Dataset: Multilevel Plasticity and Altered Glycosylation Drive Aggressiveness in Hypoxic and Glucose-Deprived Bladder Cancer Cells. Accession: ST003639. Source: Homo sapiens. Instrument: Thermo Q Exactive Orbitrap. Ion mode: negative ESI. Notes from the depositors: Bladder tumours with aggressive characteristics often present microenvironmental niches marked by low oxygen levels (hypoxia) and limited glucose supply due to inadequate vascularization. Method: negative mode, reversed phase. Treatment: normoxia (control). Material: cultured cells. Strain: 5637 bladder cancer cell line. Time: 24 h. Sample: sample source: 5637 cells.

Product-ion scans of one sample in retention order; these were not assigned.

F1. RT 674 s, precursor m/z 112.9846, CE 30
Ion m/z, Relative intensity
68.995, 100
112.985, 3

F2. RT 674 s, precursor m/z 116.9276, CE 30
Ion m/z, Relative intensity
66.009, 24
90.009, 4
99.925, 24
100.925, 3
116.928, 100

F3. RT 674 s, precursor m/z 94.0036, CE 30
Ion m/z, Relative intensity
66.008, 48
67.000, 6
79.956, 10
94.004, 100

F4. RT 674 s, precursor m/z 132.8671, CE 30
Ion m/z, Relative intensity
65.997, 9
68.995, 27
77.013, 8
90.009, 9
95.070, 2
106.004, 8
106.040, 2
112.984, 5
115.920, 45
116.920, 3
132.867, 100

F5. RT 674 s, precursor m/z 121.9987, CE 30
Ion m/z, Relative intensity
61.987, 88
79.956, 15
94.980, 16
96.019, 100
114.924, 12
121.998, 15

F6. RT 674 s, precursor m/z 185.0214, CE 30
Ion m/z, Relative intensity
66.008, 3
90.009, 100
118.015, 3
158.011, 3
158.047, 3
165.129, 2
185.022, 23

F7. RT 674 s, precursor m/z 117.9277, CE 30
Ion m/z, Relative intensity
66.009, 100
100.925, 5
117.928, 17

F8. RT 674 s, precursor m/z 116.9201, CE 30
Ion m/z, Relative intensity
66.009, 62
90.009, 14
99.925, 100
100.925, 8

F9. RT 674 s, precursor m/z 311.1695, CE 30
Ion m/z, Relative intensity
53.009, 4
66.980, 4
165.159, 9
165.215, 5
183.013, 20
197.027, 7
311.170, 100

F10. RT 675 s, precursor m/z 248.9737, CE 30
Ion m/z, Relative intensity
69.049, 5
91.885, 5
129.934, 5
165.108, 6
165.161, 12
181.961, 5
248.974, 100

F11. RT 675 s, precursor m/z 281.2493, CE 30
Ion m/z, Relative intensity
61.987, 1
63.050, 1
165.164, 2
281.250, 100

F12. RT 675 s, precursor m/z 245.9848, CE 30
Ion m/z, Relative intensity
61.987, 100

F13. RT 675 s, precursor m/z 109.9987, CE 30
Ion m/z, Relative intensity
55.040, 1
65.997, 3
80.964, 2
99.925, 4
109.999, 100

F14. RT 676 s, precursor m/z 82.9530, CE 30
Ion m/z, Relative intensity
66.958, 7
82.953, 100

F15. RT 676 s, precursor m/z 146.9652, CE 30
Ion m/z, Relative intensity
57.974, 2
61.987, 100

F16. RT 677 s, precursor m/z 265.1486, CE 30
Ion m/z, Relative intensity
96.959, 87
165.163, 3
265.149, 100

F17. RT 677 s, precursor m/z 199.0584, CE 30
Ion m/z, Relative intensity
57.974, 6
61.987, 100
118.004, 3
165.163, 3
165.213, 2

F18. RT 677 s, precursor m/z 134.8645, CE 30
Ion m/z, Relative intensity
99.925, 100
134.866, 86

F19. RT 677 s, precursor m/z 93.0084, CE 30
Ion m/z, Relative intensity
65.013, 38
65.997, 100
93.008, 74

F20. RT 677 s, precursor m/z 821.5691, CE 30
Ion m/z, Relative intensity
61.987, 100
165.168, 2
234.756, 2
281.251, 7
426.163, 2
478.965, 2
660.613, 3

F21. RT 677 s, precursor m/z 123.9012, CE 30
Ion m/z, Relative intensity
65.997, 34
79.956, 8
94.980, 11
96.019, 35
96.959, 51
123.901, 100

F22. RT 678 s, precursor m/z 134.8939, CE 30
Ion m/z, Relative intensity
99.925, 3
134.894, 100

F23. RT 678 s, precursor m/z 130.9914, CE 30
Ion m/z, Relative intensity
61.987, 100
77.013, 3
130.992, 3

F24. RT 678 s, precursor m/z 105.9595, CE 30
Ion m/z, Relative intensity
65.013, 6
95.012, 1
105.960, 100

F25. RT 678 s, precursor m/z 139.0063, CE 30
Ion m/z, Relative intensity
96.959, 100
97.930, 14
139.007, 23

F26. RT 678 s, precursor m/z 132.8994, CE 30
Ion m/z, Relative intensity
65.997, 3
68.995, 21
77.013, 2
90.009, 8
106.004, 3
112.985, 7
115.145, 2
115.920, 33
132.899, 100

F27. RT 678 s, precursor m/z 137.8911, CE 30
Ion m/z, Relative intensity
55.898, 2
57.942, 2
65.997, 4
77.964, 14
79.956, 3
80.964, 6
95.975, 5
96.959, 100
109.003, 3
109.998, 3
137.891, 81

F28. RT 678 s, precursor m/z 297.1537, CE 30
Ion m/z, Relative intensity
61.010, 4
68.995, 48
111.879, 4
112.985, 94
133.879, 5
165.167, 7
183.012, 19
297.154, 100

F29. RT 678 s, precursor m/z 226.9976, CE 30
Ion m/z, Relative intensity
61.987, 15
65.029, 5
88.977, 7
89.088, 7
116.139, 6
165.165, 17
208.157, 8
226.998, 100

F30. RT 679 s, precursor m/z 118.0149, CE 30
Ion m/z, Relative intensity
66.009, 100
100.925, 3
118.015, 70

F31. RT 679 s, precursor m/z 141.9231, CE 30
Ion m/z, Relative intensity
99.925, 100
100.925, 6
109.933, 16
141.923, 5

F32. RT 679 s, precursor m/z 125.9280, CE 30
Ion m/z, Relative intensity
59.922, 1
78.872, 1
96.959, 1
125.928, 100

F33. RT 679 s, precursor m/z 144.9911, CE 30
Ion m/z, Relative intensity
62.988, 5
65.997, 4
66.009, 2
79.956, 4
80.995, 100
90.009, 5
94.004, 17
102.009, 2
115.920, 39
118.040, 4
118.899, 2
144.991, 9

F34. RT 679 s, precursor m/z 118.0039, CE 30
Ion m/z, Relative intensity
66.009, 100
100.925, 4
118.004, 16

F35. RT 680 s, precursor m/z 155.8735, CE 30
Ion m/z, Relative intensity
57.974, 100
77.005, 14
79.956, 5
80.964, 22
85.003, 22
93.000, 3
96.959, 3
106.854, 2
113.925, 11
155.874, 87

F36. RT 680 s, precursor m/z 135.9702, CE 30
Ion m/z, Relative intensity
65.013, 22
65.997, 4
66.009, 22
79.956, 5
80.964, 15
87.999, 9
90.881, 2
93.020, 17
99.925, 11
100.925, 8
105.959, 4
109.003, 4
109.941, 2
109.998, 3
135.970, 100

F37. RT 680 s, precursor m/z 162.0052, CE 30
Ion m/z, Relative intensity
61.987, 9
66.009, 31
115.920, 100
116.920, 10
118.015, 47
118.992, 6

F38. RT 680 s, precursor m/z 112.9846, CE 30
Ion m/z, Relative intensity
68.995, 100
112.985, 3

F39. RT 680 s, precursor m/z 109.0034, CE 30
Ion m/z, Relative intensity
65.013, 28
74.970, 19
81.993, 35
99.925, 100
109.004, 100

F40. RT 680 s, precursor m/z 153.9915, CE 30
Ion m/z, Relative intensity
85.003, 21
87.999, 100
89.002, 2
96.959, 5
111.002, 3
127.025, 32
153.992, 77

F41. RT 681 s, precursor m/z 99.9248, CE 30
Ion m/z, Relative intensity
54.955, 1
70.976, 1
99.925, 100

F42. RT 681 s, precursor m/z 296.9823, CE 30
Ion m/z, Relative intensity
68.995, 35
72.032, 3
93.132, 3
94.931, 3
99.911, 4
112.985, 100
146.883, 4
165.159, 5
183.012, 17
289.865, 5

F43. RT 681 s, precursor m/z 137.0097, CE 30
Ion m/z, Relative intensity
65.013, 15
65.998, 31
66.008, 59
77.964, 21
80.964, 15
99.925, 100
109.004, 23
109.999, 46
137.010, 20

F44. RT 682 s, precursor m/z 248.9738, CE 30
Ion m/z, Relative intensity
58.415, 5
84.817, 4
93.340, 5
97.504, 4
117.773, 5
149.051, 6
165.168, 8
248.974, 100

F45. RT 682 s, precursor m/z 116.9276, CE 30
Ion m/z, Relative intensity
66.009, 34
90.009, 5
99.925, 24
100.925, 4
116.928, 100

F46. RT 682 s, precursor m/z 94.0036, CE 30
Ion m/z, Relative intensity
59.002, 5
65.013, 6
65.090, 6
65.997, 14
66.009, 28
67.001, 10
72.075, 5
79.956, 8
94.004, 100

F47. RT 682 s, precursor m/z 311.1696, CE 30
Ion m/z, Relative intensity
87.099, 2
103.909, 1
165.118, 2
165.162, 2
183.012, 14
311.170, 100

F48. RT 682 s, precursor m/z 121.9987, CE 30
Ion m/z, Relative intensity
61.987, 100
79.956, 27
96.019, 65
111.870, 12

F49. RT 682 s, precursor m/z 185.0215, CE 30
Ion m/z, Relative intensity
66.009, 6
90.009, 100
118.015, 3
165.166, 3
185.022, 24

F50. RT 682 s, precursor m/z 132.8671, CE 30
Ion m/z, Relative intensity
53.936, 2
63.991, 3
65.013, 3
65.997, 12
68.995, 33
74.979, 2
77.013, 7
90.009, 16
97.930, 4
106.004, 4
112.985, 6
115.920, 64
116.919, 4
132.867, 100

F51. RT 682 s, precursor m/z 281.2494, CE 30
Ion m/z, Relative intensity
63.905, 3
143.851, 2
165.164, 5
165.213, 3
214.054, 3
281.249, 100

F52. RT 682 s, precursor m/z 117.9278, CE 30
Ion m/z, Relative intensity
66.009, 100
100.925, 4
117.928, 12

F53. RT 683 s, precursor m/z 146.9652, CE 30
Ion m/z, Relative intensity
57.974, 2
61.987, 100

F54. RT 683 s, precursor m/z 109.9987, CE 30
Ion m/z, Relative intensity
56.931, 1
64.005, 1
65.997, 4
66.009, 1
99.925, 6
109.999, 100

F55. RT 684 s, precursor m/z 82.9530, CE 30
Ion m/z, Relative intensity
66.958, 5
82.953, 100

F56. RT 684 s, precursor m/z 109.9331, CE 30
Ion m/z, Relative intensity
65.997, 24
66.008, 18
99.925, 100

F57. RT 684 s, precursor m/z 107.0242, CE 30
Ion m/z, Relative intensity
65.013, 100
65.997, 3
66.009, 3
87.085, 3
107.024, 39

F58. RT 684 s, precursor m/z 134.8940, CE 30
Ion m/z, Relative intensity
65.013, 1
93.020, 1
99.925, 4
108.020, 1
134.894, 100

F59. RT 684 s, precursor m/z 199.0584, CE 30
Ion m/z, Relative intensity
57.974, 4
61.987, 100
118.004, 7
165.149, 3

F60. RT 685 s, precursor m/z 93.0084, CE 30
Ion m/z, Relative intensity
65.013, 39
65.997, 100
93.008, 74

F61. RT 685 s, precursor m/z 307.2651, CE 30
Ion m/z, Relative intensity
113.990, 6
165.106, 5
165.133, 6
165.154, 12
307.266, 100

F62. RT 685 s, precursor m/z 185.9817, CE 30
Ion m/z, Relative intensity
66.008, 12
79.053, 6
90.009, 100
91.012, 7
94.936, 5
106.040, 5
118.015, 9
165.158, 10

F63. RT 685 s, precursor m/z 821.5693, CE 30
Ion m/z, Relative intensity
61.987, 100
165.165, 4
281.251, 7
660.650, 3

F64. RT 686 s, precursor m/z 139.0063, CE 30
Ion m/z, Relative intensity
96.959, 100
97.930, 14
139.006, 26

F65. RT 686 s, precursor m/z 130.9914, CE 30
Ion m/z, Relative intensity
61.987, 100
65.997, 4

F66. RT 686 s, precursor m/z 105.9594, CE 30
Ion m/z, Relative intensity
65.013, 9
74.934, 1
83.034, 1
105.960, 100

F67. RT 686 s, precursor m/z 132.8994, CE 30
Ion m/z, Relative intensity
57.919, 2
61.987, 3
65.997, 3
68.995, 30
77.013, 2
90.009, 15
97.930, 3
106.004, 3
112.985, 8
115.920, 32
132.900, 100

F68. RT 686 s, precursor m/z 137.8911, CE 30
Ion m/z, Relative intensity
58.029, 3
65.997, 9
77.964, 16
79.956, 4
80.964, 4
95.975, 8
96.959, 100
108.021, 2
109.999, 3
115.905, 2
137.891, 64

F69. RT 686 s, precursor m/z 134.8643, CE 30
Ion m/z, Relative intensity
99.925, 100
134.866, 97

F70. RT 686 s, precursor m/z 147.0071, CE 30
Ion m/z, Relative intensity
57.974, 3
61.987, 100

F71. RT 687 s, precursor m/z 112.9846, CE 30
Ion m/z, Relative intensity
68.995, 100
112.985, 4

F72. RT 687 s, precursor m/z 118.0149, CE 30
Ion m/z, Relative intensity
66.009, 100
100.925, 4
118.015, 78

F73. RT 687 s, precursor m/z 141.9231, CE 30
Ion m/z, Relative intensity
99.925, 100
100.925, 6
109.933, 15
141.923, 5

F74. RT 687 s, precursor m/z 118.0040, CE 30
Ion m/z, Relative intensity
66.009, 100
100.925, 3
118.004, 16
